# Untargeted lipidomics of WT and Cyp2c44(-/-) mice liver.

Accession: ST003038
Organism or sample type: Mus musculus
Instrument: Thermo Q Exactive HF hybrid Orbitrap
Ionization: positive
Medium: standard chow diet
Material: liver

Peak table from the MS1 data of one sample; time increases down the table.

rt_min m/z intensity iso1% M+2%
8.65 1582.1736 5.6e6 98 47
8.65 524.5025 5.5e6 - -
8.65 670.5414 4.6e6 - -
8.65 644.5250 2.4e6 - -
8.65 776.5586 2.3e6 52 -
8.65 918.6078 2.0e6 - -
8.65 209.1484 1.8e6 - -
8.65 629.5508 1.8e6 - -
8.65 209.1549 1.3e6 - -
8.65 780.5513 1.2e6 64 -
8.67 202.6461 8.9e6 13 -
8.67 750.5442 8.7e6 48 16
8.67 1526.1116 8.1e6 80 51
8.67 202.6522 7.2e6 - -
8.67 202.8968 4.7e6 - -
8.67 202.9029 3.5e6 - -
8.67 556.4938 1.8e6 - -
8.68 754.5392 3.7e6 45 15
8.68 1560.1310 3.0e6 79 -
8.68 723.5125 2.4e6 - -
8.68 1564.1277 1.6e6 113 -
8.70 724.5289 8.0e6 43 13
8.70 1596.1893 5.4e6 76 -
8.70 818.5690 2.8e6 67 -
8.70 1510.1161 2.2e6 92 38
8.70 1502.1099 1.5e6 88 -
8.70 1449.0435 1.4e6 92 -
8.70 1536.1286 1.4e6 - -
8.71 1544.1602 8.8e6 97 -
8.71 582.5088 4.7e6 36 -
8.71 1484.1013 3.6e6 85 49
8.71 755.3791 2.0e6 - -
8.71 765.8475 1.8e6 - -
8.73 1527.1153 4.3e6 - -
8.73 755.4231 2.6e6 - -
8.73 765.8032 2.5e6 - -
8.73 766.8176 1.2e6 - -
8.73 756.4160 1.2e6 - -
8.73 819.6107 1.1e6 - -
8.75 1584.0938 5.6e6 98 55
8.77 786.1960 2.4e6 - -
8.77 781.1239 2.0e6 - -
8.77 1403.1034 1.6e6 - -
8.78 820.6216 8.1e6 52 -
8.78 1453.1203 4.2e6 68 39
8.78 792.0941 3.5e6 - -
8.78 1560.0945 3.4e6 92 91
8.78 1529.1303 2.2e6 - -
8.78 1427.1004 1.5e6 71 75
8.78 730.5393 1.5e6 62 -
8.78 700.5268 1.5e6 31 -
8.78 726.5445 1.2e6 - -
8.78 667.5296 1.1e6 - -
8.80 520.5079 4.8e6 35 -
8.80 1598.2044 4.2e6 46 -
8.80 783.6399 3.2e6 49 -
8.80 806.9085 1.6e6 - -
8.80 1479.1357 1.5e6 95 -
8.80 1560.1954 1.5e6 85 37
8.80 564.5349 1.2e6 42 -
8.81 757.6233 7.5e6 45 -
8.81 203.1502 4.1e6 - -
8.81 809.6542 4.0e6 50 18
8.81 203.1563 2.9e6 - -
8.81 850.6319 2.6e6 66 -
8.81 710.5727 2.6e6 65 -
8.81 734.6154 2.6e6 - -
8.81 1499.1507 2.1e6 87 59
8.81 203.4010 1.9e6 - -
8.81 203.4071 1.5e6 - -
8.81 982.2579 1.4e6 74 75
8.81 813.6923 1.3e6 - -
8.83 794.6075 6.6e6 67 -
8.83 1486.0817 5.1e6 97 -
8.83 888.6483 4.2e6 56 -
8.83 1530.1412 2.9e6 75 -
8.83 1586.2064 2.3e6 98 42
8.83 1592.1584 1.1e6 128 83
8.83 586.5222 1.0e6 - -
8.84 806.5703 1.0e7 44 -
8.84 684.2035 6.6e6 67 54
8.84 790.5615 4.6e6 48 -
8.84 1542.1414 4.0e6 91 -
8.84 1568.1592 2.0e6 89 -
8.84 692.5222 1.1e6 - -
8.85 822.6379 6.0e6 62 -
8.85 1462.0809 3.1e6 97 -
8.85 1519.1474 3.1e6 - -
8.85 1520.0958 2.2e6 132 -
8.85 1204.7760 1.9e6 55 -
8.85 1492.1310 1.4e6 - -
8.87 804.6275 7.4e6 49 -
8.87 669.5460 2.3e6 39 -
8.87 200.1501 1.6e6 - -
8.87 829.6810 9.8e5 - -
8.88 766.6121 9.9e6 47 -
8.88 540.5343 9.0e6 36 -
8.88 797.6563 7.9e6 31 -
8.88 795.5743 6.6e6 - -
8.88 526.5182 5.7e6 38 -
8.88 643.5299 4.6e6 45 -
8.88 622.6506 3.8e6 34 -
8.88 648.5568 3.3e6 - -
8.88 1496.1012 3.0e6 102 74
8.88 694.5619 2.8e6 50 25
8.88 808.5825 2.6e6 42 -
8.88 1526.1111 2.3e6 81 -
8.88 890.6638 2.1e6 55 -
8.88 777.6481 2.0e6 60 -
8.88 1570.1725 1.8e6 63 -
8.88 1465.1392 1.5e6 - -
8.88 806.6488 1.5e6 61 -
8.88 539.4454 1.1e6 - -
8.88 1413.0908 1.1e6 79 -
8.88 708.5790 1.1e6 - -
8.88 834.6396 1.1e6 - -
8.88 200.1561 1.0e6 - -
8.90 301.2160 8.1e6 20 -
8.90 1522.1119 4.5e6 96 46
8.90 569.4932 3.6e6 34 -
8.90 617.5150 3.0e6 - -
8.90 832.6643 2.2e6 50 -
8.90 361.2733 2.1e6 - -
8.90 576.5347 2.1e6 - -
8.90 1564.1246 1.8e6 - -
8.90 1548.1227 1.8e6 72 62
8.90 1553.1338 1.7e6 - -
8.90 876.6479 1.7e6 74 -
8.91 574.4827 1.0e7 - -
8.91 732.5551 6.5e6 41 -
8.91 698.5722 5.1e6 48 -
8.91 672.5564 4.2e6 52 -
8.91 1162.9944 3.9e6 - -
8.91 552.5338 3.4e6 41 -
8.91 872.6535 3.0e6 - -
8.91 1566.1761 2.1e6 83 -
8.91 1532.1562 1.9e6 87 -
8.91 549.4648 1.5e6 - -
8.91 1590.1651 1.2e6 - -
8.91 209.6541 1.2e6 - -
8.91 1508.1963 1.1e6 98 -
8.92 267.2105 8.2e6 21 -
8.92 1541.1675 6.0e6 63 37
8.92 311.2577 5.8e6 18 -
8.92 1183.0213 4.8e6 75 32
8.92 567.4764 3.6e6 31 -
8.92 549.4862 3.4e6 33 39
8.92 1584.1913 2.9e6 87 -
8.92 1558.1748 2.8e6 119 -
8.92 1157.0022 2.0e6 - -
8.92 716.5979 1.8e6 - -
8.92 285.2418 1.2e6 - -
8.93 846.6393 6.1e6 48 -
8.93 1209.0347 6.0e6 75 -
8.93 1177.0302 4.5e6 65 29
8.93 558.5093 4.1e6 36 -
8.93 789.7065 3.6e6 - -
8.93 874.6710 3.2e6 57 -
8.93 789.6894 3.2e6 - -
8.93 742.6112 3.2e6 41 -
8.93 783.1673 2.8e6 - -
8.93 794.1242 2.8e6 - -
8.93 789.5518 2.7e6 - -
8.93 1490.1517 2.5e6 98 56
8.93 1516.1618 2.2e6 79 -
8.93 780.6311 1.9e6 45 -
8.93 1057.2782 1.8e6 78 70
8.93 1056.2786 1.6e6 - -
8.93 567.4993 1.2e6 - -
8.95 1407.1361 6.3e6 98 52
8.95 1550.2081 5.9e6 96 37
8.95 1381.1204 5.6e6 73 40
8.95 783.1306 2.3e6 - -
8.95 794.1633 2.1e6 50 -
8.95 784.1228 1.1e6 - -
8.96 1434.1560 1.6e6 - -
8.96 245.2259 1.1e6 - -
8.97 728.5596 9.8e6 45 -
8.97 263.2367 3.4e6 - -
8.97 610.2544 2.0e6 - -
8.97 203.6540 1.6e6 - -
8.97 615.4970 1.5e6 - -
8.97 203.6601 1.2e6 - -
8.99 538.5185 5.6e6 38 -
8.99 730.5755 4.0e6 39 -
8.99 564.5354 2.0e6 - -
8.99 676.5280 1.8e6 48 -
8.99 818.5932 1.5e6 - -
8.99 202.9131 1.2e6 - -
8.99 766.5745 1.1e6 - -
8.99 202.9190 1.0e6 - -
9.01 734.6068 3.7e6 37 -
9.01 830.6075 2.8e6 69 -
9.01 1206.7917 2.3e6 64 -
9.01 1365.0867 1.8e6 97 -
9.01 1281.0913 1.6e6 75 -
9.01 1339.0744 1.6e6 - -
9.01 1558.2321 1.6e6 - -
9.01 747.6370 1.4e6 - -
9.02 1505.1981 3.9e6 - -
9.02 916.6797 3.9e6 57 20
9.02 674.5729 3.6e6 49 -
9.02 1531.2128 3.1e6 108 52
9.02 1492.1272 2.9e6 - -
9.02 852.6462 2.9e6 64 -
9.02 363.2890 1.5e6 - -
9.02 784.6299 1.5e6 - -
9.02 1391.1043 1.2e6 79 -
9.03 648.5566 1.0e7 40 -
9.03 618.5825 9.2e6 49 9
9.03 822.6383 8.7e6 47 -
9.03 720.5549 8.3e6 44 12
9.03 670.5780 3.8e6 - -
9.03 876.6862 3.3e6 53 -
9.03 627.5365 2.5e6 - -
9.03 1518.1453 2.2e6 104 54
9.03 716.5572 1.7e6 42 -
9.03 976.7607 1.6e6 74 -
9.03 738.6036 1.2e6 65 46
9.03 1544.1581 9.9e5 - -
9.04 644.5980 7.2e6 47 12
9.04 555.4768 2.5e6 33 -
9.04 782.6522 2.5e6 52 -
9.04 764.6417 2.5e6 56 -
9.04 574.5553 1.9e6 42 -
9.04 835.6067 1.8e6 67 -
9.04 790.6601 1.6e6 53 -
9.04 626.5358 1.6e6 - -
9.04 669.5463 1.4e6 - -
9.04 537.4656 1.0e6 - -
9.05 756.6354 6.2e6 46 12
9.05 605.5842 5.5e6 - -
9.05 1130.2935 3.5e6 94 105
9.05 794.6444 2.4e6 62 -
9.05 734.7398 2.2e6 - -
9.05 854.6618 2.0e6 59 -
9.05 900.7329 1.7e6 65 -
9.05 1442.3997 1.3e6 132 -
9.07 678.5679 6.2e6 46 16
9.07 944.7557 3.5e6 53 -
9.07 722.5935 3.1e6 52 -
9.07 734.5706 2.7e6 - -
9.07 572.5253 2.6e6 - -
9.07 926.7467 2.1e6 - -
9.07 918.7404 1.9e6 58 -
9.07 1046.7875 1.7e6 61 33
9.07 325.2734 1.6e6 - -
9.07 589.5184 1.6e6 51 -
9.07 950.7442 1.5e6 66 -
9.07 299.2579 1.5e6 - -
9.07 924.7850 1.4e6 47 -
9.07 563.5028 1.3e6 - -
9.07 584.5603 1.2e6 - -
9.07 809.5874 1.1e6 - -
9.07 1018.7558 9.8e5 - -
9.08 696.5779 9.3e6 48 16
9.08 798.6008 8.0e6 70 -
9.08 746.6071 7.4e6 44 -
9.08 704.5836 6.9e6 46 -
9.08 267.2106 5.9e6 25 -
9.08 806.5693 5.0e6 - -
9.08 808.6673 4.0e6 58 -
9.08 834.6796 3.6e6 72 -
9.08 764.5234 2.5e6 61 -
9.08 200.1641 1.5e6 - -
9.08 968.7538 1.4e6 70 -
9.08 862.6724 1.2e6 - -
9.08 327.2891 1.2e6 - -
9.08 200.1700 1.1e6 - -
9.08 736.6117 1.0e6 - -
9.09 892.6800 1.0e7 54 14
9.09 652.5519 6.5e6 49 12
9.09 834.6012 3.5e6 - -
9.09 672.5931 2.8e6 - -
9.09 1098.9413 2.4e6 - -
9.09 1070.3271 1.9e6 83 73
9.09 984.7488 1.6e6 64 -
9.09 960.7606 1.5e6 - -
9.09 1069.7924 1.3e6 63 -
9.09 1579.2527 1.2e6 - -
9.11 728.5840 5.3e6 54 -
9.11 808.6193 3.4e6 50 -
9.11 1043.7800 2.8e6 63 27
9.11 848.6184 2.5e6 - -
9.11 738.5895 2.4e6 38 -
9.11 946.7705 2.4e6 66 -
9.11 710.5952 2.1e6 53 -
9.11 770.6447 2.1e6 63 -
9.11 1026.7538 9.9e5 - -
9.12 646.5779 8.7e6 43 -
9.12 664.6968 8.0e6 45 12
9.12 606.5824 7.7e6 47 -
9.12 632.5994 6.2e6 46 -
9.12 744.6271 5.4e6 52 -
9.12 920.7559 4.8e6 62 -
9.12 803.6681 4.2e6 59 -
9.12 676.5880 3.4e6 46 -
9.12 738.6256 3.2e6 63 -
9.12 864.6937 3.0e6 62 -
9.12 724.6104 2.6e6 54 -
9.12 972.7356 2.4e6 - -
9.12 694.7067 2.1e6 - -
9.12 978.7732 2.0e6 56 -
9.12 970.7688 1.8e6 - -
9.12 986.7662 1.7e6 73 57
9.12 1203.0253 1.7e6 84 -
9.12 796.6684 1.5e6 - -
9.12 927.7493 1.5e6 - -
9.12 996.7845 1.1e6 - -
9.13 269.2262 7.4e6 - -
9.13 930.7779 7.3e6 58 -
9.13 692.5821 7.1e6 48 -
9.13 952.7591 4.1e6 58 -
9.13 878.7447 4.0e6 63 -
9.13 666.5635 3.8e6 62 -
9.13 202.2161 3.6e6 - -
9.13 1517.4186 3.1e6 131 107
9.13 361.2735 2.9e6 - -
9.13 700.5898 2.8e6 39 -
9.13 300.9883 2.8e6 - -
9.13 620.5614 2.5e6 - -
9.13 629.5522 2.4e6 - -
9.13 287.2366 2.3e6 - -
9.13 876.7295 2.2e6 56 -
9.13 792.7827 2.2e6 44 -
9.13 1516.4174 1.9e6 - -
9.13 902.7010 1.8e6 - -
9.13 567.4761 1.8e6 - -
9.13 752.6403 1.6e6 - -
9.13 204.1581 1.2e6 - -
9.13 972.7847 1.0e6 - -
9.13 628.5391 1.0e6 - -
9.14 1257.0921 7.9e6 85 -
9.14 580.5669 6.0e6 47 -
9.14 569.4932 5.6e6 44 -
9.14 551.4815 3.5e6 38 -
9.14 756.5919 2.9e6 47 -
9.14 1205.3137 2.5e6 95 -
9.14 638.2845 2.4e6 - -
9.14 1179.0229 2.2e6 101 -
9.14 704.5554 2.2e6 - -
9.14 719.6095 2.2e6 - -
9.14 1204.3143 2.1e6 - -
9.14 1153.0120 2.0e6 - -
9.14 643.5253 1.2e6 - -
9.15 832.2425 4.2e6 80 81
9.15 639.6245 3.2e6 - -
9.15 638.8659 2.7e6 - -
9.15 551.5018 2.2e6 48 -
9.15 367.3204 1.1e6 - -
9.15 617.5134 1.1e6 - -
9.17 203.4171 7.5e6 14 -
9.17 1181.0622 7.1e6 62 -
9.17 203.4232 6.9e6 15 -
9.17 203.6678 4.0e6 - -
9.17 203.6739 3.6e6 - -
9.17 634.5670 2.0e6 - -
9.17 839.6998 1.5e6 - -
9.17 630.5554 1.1e6 - -
9.17 767.6624 1.0e6 - -
9.19 819.6955 5.4e6 52 -
9.19 337.2732 4.1e6 - -
9.19 742.5978 3.0e6 - -
9.19 758.6072 1.7e6 - -
9.20 774.6032 1.0e7 51 13
9.20 300.9927 3.1e6 - -
9.20 1561.2577 1.8e6 132 -
9.22 554.5505 8.8e6 34 -
9.22 878.7002 2.6e6 52 -
9.22 740.6175 2.0e6 50 -
9.22 832.7005 1.5e6 - -
9.22 592.5654 1.5e6 - -
9.22 792.6773 1.1e6 - -
9.24 566.5505 8.5e6 40 7
9.24 810.6832 6.6e6 56 15
9.24 628.6035 5.4e6 48 12
9.24 830.6628 3.8e6 54 -
9.24 918.6936 2.7e6 50 -
9.24 800.6168 2.4e6 - -
9.24 748.5876 1.6e6 52 -
9.25 714.6044 8.3e6 48 -
9.25 676.5880 5.5e6 50 -
9.25 771.6389 3.8e6 - -
9.25 1045.7939 2.5e6 85 -
9.25 732.6164 2.1e6 48 -
9.25 804.6480 2.1e6 - -
9.25 1019.7786 2.0e6 71 -
9.25 1588.3450 1.9e6 103 57
9.25 1028.7707 1.0e6 - -
9.26 602.5868 9.9e6 48 14
9.26 576.5710 8.2e6 36 -
9.26 852.6851 7.5e6 57 -
9.26 691.6077 7.4e6 - -
9.26 672.5932 4.7e6 47 -
9.26 902.7459 4.6e6 67 -
9.26 761.5898 4.3e6 - -
9.26 285.2211 4.2e6 17 -
9.26 678.6041 4.1e6 43 -
9.26 856.6778 3.9e6 48 -
9.26 928.7614 3.7e6 64 -
